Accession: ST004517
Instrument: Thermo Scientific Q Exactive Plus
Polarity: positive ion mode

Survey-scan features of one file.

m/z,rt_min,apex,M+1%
566.329,10.20,6.3e5,89
467.955,10.20,4.8e5,-
589.686,10.22,2.4e6,75
584.011,10.22,1.5e6,90
119.085,10.22,6.9e5,-
614.377,10.23,3.0e6,107
620.052,10.23,2.9e6,103
608.701,10.23,2.5e6,87
461.035,10.23,2.3e6,38
469.548,10.23,2.0e6,48
461.286,10.23,1.9e6,-
465.291,10.23,1.8e6,51
457.029,10.23,1.8e6,-
591.021,10.23,1.8e6,92
465.542,10.23,1.7e6,-
456.778,10.23,1.6e6,52
469.799,10.23,1.5e6,-
273.075,10.23,9.2e5,16
585.345,10.23,7.9e5,81
579.670,10.23,5.9e5,107
376.233,10.23,5.0e5,-
466.756,10.24,3.1e6,50
458.243,10.24,1.7e6,46
422.730,10.24,1.2e6,47
474.557,10.24,9.4e5,-
929.574,10.24,4.9e5,87
431.243,10.26,2.9e6,41
243.110,10.26,2.0e6,24
234.597,10.26,8.7e5,-
932.505,10.26,8.4e5,49
414.217,10.26,7.6e5,39
581.005,10.26,5.0e5,114
610.037,10.27,2.1e6,75
604.361,10.27,1.9e6,86
598.687,10.27,1.3e6,96
466.293,10.27,9.9e5,48
466.544,10.27,9.2e5,-
449.266,10.27,5.6e5,37
453.523,10.27,5.6e5,48
462.037,10.27,5.4e5,38
